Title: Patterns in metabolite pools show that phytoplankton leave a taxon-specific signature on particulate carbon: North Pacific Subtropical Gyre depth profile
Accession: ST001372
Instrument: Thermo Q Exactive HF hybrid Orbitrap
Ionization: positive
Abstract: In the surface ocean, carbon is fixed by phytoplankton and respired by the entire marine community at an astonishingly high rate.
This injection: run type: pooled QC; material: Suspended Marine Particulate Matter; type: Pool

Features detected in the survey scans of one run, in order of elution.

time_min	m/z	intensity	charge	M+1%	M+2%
6.56	98.061	6.0e4	-	-	-
6.56	104.071	4.9e4	-	-	-
6.56	227.983	7.0e4	-	-	-
6.57	199.988	5.8e5	-	-	-
6.58	109.029	8.6e4	-	-	-
6.58	111.021	3.0e5	-	-	-
6.60	156.991	1.4e5	-	-	-
6.60	153.011	4.2e4	-	-	-
6.60	216.097	7.7e4	-	-	-
6.60	274.090	5.2e4	2	28	-
6.61	188.564	1.4e5	-	-	-
6.61	209.202	5.0e4	-	-	-
6.63	111.021	2.6e5	-	-	-
6.64	199.988	5.2e5	-	-	-
6.64	156.991	1.2e5	-	-	-
6.64	188.564	1.1e5	-	-	-
6.65	343.212	6.6e4	1	25	-
6.66	199.988	5.1e5	-	-	-
6.66	107.071	1.1e5	-	-	-
6.66	561.253	6.0e4	1	30	-
6.66	183.140	4.8e4	-	-	-
6.67	556.297	9.1e4	1	28	-
6.67	359.233	6.5e4	-	-	-
6.68	126.055	5.7e5	-	-	-
6.68	96.045	5.6e5	-	-	-
6.68	130.087	5.2e5	-	-	-
6.68	195.123	4.9e5	1	8	-
6.68	109.029	3.8e5	-	-	-
6.68	113.024	3.3e5	-	-	-
6.68	115.039	3.0e5	-	-	-
6.68	168.066	2.7e5	-	-	-
6.68	102.092	2.7e5	-	-	-
6.68	123.056	2.6e5	-	-	-
6.68	98.061	2.3e5	-	-	-
6.68	141.055	2.2e5	-	-	-
6.68	112.076	2.2e5	-	-	-
6.68	181.102	2.0e5	-	-	-
6.68	679.513	1.9e5	1	34	-
6.68	124.040	1.7e5	-	-	-
6.68	125.060	1.6e5	-	-	-
6.68	128.071	1.6e5	-	-	-
6.68	102.055	1.6e5	-	-	-
6.68	231.116	1.5e5	-	-	-
6.68	156.991	1.2e5	-	-	-
6.68	218.157	1.1e5	-	-	-
6.68	145.050	1.1e5	-	-	-
6.68	114.055	1.1e5	-	-	-
6.68	125.071	1.1e5	-	-	-
6.68	193.123	1.1e5	-	-	-
6.68	150.085	1.0e5	-	-	-
6.68	177.055	1.0e5	-	-	-
6.68	139.076	9.5e4	-	-	-
6.68	143.070	9.1e4	-	-	-
6.68	153.091	9.0e4	-	-	-
6.68	138.055	8.1e4	-	-	-
6.68	104.071	8.0e4	-	-	-
6.68	151.076	7.6e4	-	-	-
6.68	155.070	7.4e4	-	-	-
6.68	101.060	6.7e4	-	-	-
6.68	118.087	6.7e4	-	-	-
6.68	167.107	6.7e4	-	-	-
6.68	144.066	6.6e4	-	-	-
6.68	132.102	6.2e4	-	-	-
6.68	115.076	6.1e4	-	-	-
6.68	166.087	6.0e4	-	-	-
6.68	144.102	5.9e4	-	-	-
6.68	112.051	5.9e4	-	-	-
6.68	701.495	5.9e4	1	37	-
6.68	169.086	5.8e4	-	-	-
6.68	122.060	5.8e4	-	-	-
6.68	137.060	5.7e4	-	-	-
6.68	123.044	5.6e4	-	-	-
6.68	685.521	5.6e4	-	-	-
6.68	167.070	5.5e4	-	-	-
6.68	134.091	5.4e4	-	-	-
6.68	157.086	5.4e4	-	-	-
6.68	153.055	5.3e4	-	-	-
6.68	183.102	5.2e4	-	-	-
6.68	724.571	5.1e4	1	42	-
6.68	177.091	5.1e4	-	-	-
6.68	181.086	4.7e4	-	-	-
6.68	165.091	4.5e4	-	-	-
6.68	186.076	4.4e4	-	-	-
6.68	158.081	4.3e4	-	-	-
6.68	260.150	4.2e4	-	-	-
6.68	133.085	4.0e4	-	-	-
6.68	105.070	3.9e4	-	-	-
6.68	280.158	7.5e4	-	-	-
6.68	175.112	6.6e4	-	-	-
6.69	205.086	7.7e4	-	-	-
6.70	163.112	8.2e4	-	-	-
6.71	111.021	3.1e5	-	-	-
6.71	754.423	4.4e4	1	52	-
6.72	156.991	1.2e5	-	-	-
6.72	426.241	5.5e4	-	-	-
6.72	288.217	2.8e5	1	16	-
6.73	416.265	6.4e4	-	-	-
6.73	353.196	5.4e4	-	-	-
6.74	199.988	5.2e5	1	6	-
6.74	111.021	2.7e5	-	-	-
